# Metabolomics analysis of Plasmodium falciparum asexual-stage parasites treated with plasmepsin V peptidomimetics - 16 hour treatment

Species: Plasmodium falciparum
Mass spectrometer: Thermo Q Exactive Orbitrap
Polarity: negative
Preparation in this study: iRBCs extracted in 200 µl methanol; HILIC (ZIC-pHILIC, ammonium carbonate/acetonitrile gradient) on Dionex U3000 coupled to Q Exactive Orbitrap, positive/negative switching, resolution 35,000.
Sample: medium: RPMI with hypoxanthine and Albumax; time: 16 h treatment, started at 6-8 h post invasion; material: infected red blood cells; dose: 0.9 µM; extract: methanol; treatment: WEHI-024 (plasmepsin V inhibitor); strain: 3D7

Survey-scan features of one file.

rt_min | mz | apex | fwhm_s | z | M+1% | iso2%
2.93 | 488.309 | 4.7e4 | 16 | - | - | -
2.95 | 866.720 | 1.2e5 | 8 | - | - | -
2.95 | 91.022 | 7.9e4 | 5 | - | - | -
2.95 | 171.066 | 5.3e4 | 11 | - | - | -
2.95 | 1085.308 | 4.6e4 | 5 | - | - | -
2.96 | 1056.653 | 8.1e4 | 14 | - | - | -
2.96 | 702.792 | 5.9e4 | 10 | - | - | -
2.98 | 296.908 | 1.2e5 | 158 | - | - | -
2.98 | 826.731 | 9.1e4 | 53 | - | - | -
3.00 | 895.370 | 1.4e5 | 14 | - | - | -
3.00 | 754.421 | 8.0e4 | 8 | - | - | -
3.00 | 845.230 | 7.1e4 | 13 | - | - | -
3.00 | 122.979 | 6.7e4 | 7 | - | - | -
3.00 | 817.400 | 5.2e4 | 11 | - | - | -
3.00 | 825.061 | 4.7e4 | 25 | - | - | -
3.00 | 898.710 | 4.6e4 | 13 | - | - | -
3.01 | 838.060 | 1.2e5 | 18 | - | - | -
3.03 | 833.745 | 1.1e5 | 8 | - | - | -
3.03 | 557.842 | 8.0e4 | 14 | - | - | -
3.03 | 739.761 | 7.5e4 | 20 | - | - | -
3.03 | 1109.634 | 4.9e4 | 8 | - | - | -
3.03 | 579.275 | 4.9e4 | 5 | - | - | -
3.03 | 236.105 | 4.8e4 | 5 | - | - | -
3.04 | 188.911 | 5.1e4 | 7 | - | - | -
3.04 | 860.384 | 5.0e4 | 12 | - | - | -
3.06 | 188.962 | 6.4e4 | 17 | - | - | -
3.06 | 738.113 | 6.0e4 | 7 | - | - | -
3.08 | 732.428 | 1.0e5 | 6 | - | - | -
3.08 | 772.247 | 9.1e4 | 11 | - | - | -
3.08 | 686.781 | 8.9e4 | 6 | - | - | -
3.08 | 666.782 | 6.7e4 | 6 | - | - | -
3.08 | 878.212 | 5.4e4 | 16 | - | - | -
3.08 | 961.692 | 4.8e4 | 21 | - | - | -
3.08 | 220.147 | 4.7e4 | 6 | - | - | -
3.09 | 825.228 | 9.4e4 | 19 | - | - | -
3.11 | 909.710 | 4.9e4 | 7 | - | - | -
3.12 | 661.449 | 8.1e4 | 5 | - | - | -
3.12 | 1049.987 | 7.7e4 | 6 | - | - | -
3.12 | 115.076 | 7.4e4 | 4 | - | - | -
3.12 | 864.737 | 6.7e4 | 13 | - | - | -
3.12 | 122.977 | 6.6e4 | 9 | - | - | -
3.12 | 704.107 | 5.4e4 | 10 | - | - | -
3.12 | 783.465 | 5.3e4 | 6 | - | - | -
3.14 | 686.281 | 8.8e4 | 21 | - | - | -
3.14 | 724.772 | 7.2e4 | 12 | - | - | -
3.16 | 853.756 | 5.3e4 | 27 | - | - | -
3.16 | 633.797 | 5.2e4 | 21 | - | - | -
3.17 | 228.908 | 8.0e4 | 23 | - | - | -
3.17 | 100.979 | 6.9e4 | 12 | - | - | -
3.17 | 710.118 | 5.9e4 | 9 | - | - | -
3.19 | 822.753 | 9.8e4 | 23 | - | - | -
3.19 | 1037.658 | 6.6e4 | 6 | - | - | -
3.20 | 833.745 | 9.9e4 | 7 | - | - | -
3.20 | 719.429 | 6.8e4 | 9 | - | - | -
3.20 | 652.789 | 6.4e4 | 12 | - | - | -
3.20 | 683.773 | 6.3e4 | 10 | - | - | -
3.22 | 633.300 | 6.8e4 | 6 | - | - | -
3.22 | 157.051 | 5.5e4 | 16 | - | - | -
3.22 | 274.926 | 5.0e4 | 13 | - | - | -
3.22 | 931.026 | 4.7e4 | 10 | - | - | -
3.22 | 146.025 | 4.7e4 | 11 | - | - | -
3.24 | 610.826 | 1.1e5 | 16 | - | - | -
3.24 | 171.139 | 8.0e4 | 13 | - | - | -
3.24 | 504.859 | 8.0e4 | 5 | - | - | -
3.24 | 979.344 | 7.5e4 | 13 | - | - | -
3.24 | 100.993 | 5.9e4 | 8 | - | - | -
3.24 | 697.107 | 5.8e4 | 8 | - | - | -
3.24 | 188.911 | 5.6e4 | 7 | - | - | -
3.24 | 842.766 | 4.8e4 | 6 | - | - | -
3.25 | 1120.629 | 8.0e4 | 5 | - | - | -
3.25 | 1015.678 | 5.4e4 | 16 | - | - | -
3.27 | 146.980 | 9.0e4 | 11 | - | - | -
3.27 | 730.787 | 7.1e4 | 13 | - | - | -
3.27 | 630.834 | 4.8e4 | 10 | - | - | -
3.28 | 873.382 | 9.8e4 | 21 | - | - | -
3.28 | 769.774 | 7.2e4 | 9 | - | - | -
3.28 | 944.024 | 7.0e4 | 6 | - | - | -
3.28 | 811.763 | 6.9e4 | 14 | - | - | -
3.28 | 717.446 | 6.2e4 | 8 | - | - | -
3.28 | 250.036 | 6.1e4 | 12 | - | - | -
3.28 | 702.793 | 5.9e4 | 14 | - | - | -
3.28 | 817.399 | 5.3e4 | 6 | - | - | -
3.28 | 898.708 | 4.8e4 | 12 | - | - | -
3.30 | 420.877 | 8.0e4 | 15 | - | - | -
3.30 | 906.740 | 6.9e4 | 4 | - | - | -
3.30 | 878.712 | 5.6e4 | 12 | - | - | -
3.30 | 792.746 | 5.2e4 | 21 | - | - | -
3.30 | 820.783 | 5.1e4 | 12 | - | - | -
3.32 | 495.841 | 1.1e5 | 9 | - | - | -
3.32 | 833.745 | 8.4e4 | 4 | - | - | -
3.32 | 1049.990 | 6.2e4 | 9 | - | - | -
3.32 | 100.979 | 6.1e4 | 11 | - | - | -
3.32 | 1056.653 | 6.1e4 | 12 | - | - | -
3.32 | 767.747 | 5.9e4 | 7 | - | - | -
3.32 | 168.962 | 5.8e4 | 9 | - | - | -
3.32 | 119.050 | 5.1e4 | 12 | - | - | -
3.33 | 772.247 | 8.3e4 | 15 | 2 | 66 | -
3.33 | 185.112 | 5.9e4 | 24 | - | - | -
3.35 | 738.113 | 7.9e4 | 5 | - | - | -
3.35 | 122.951 | 6.9e4 | 6 | - | - | -
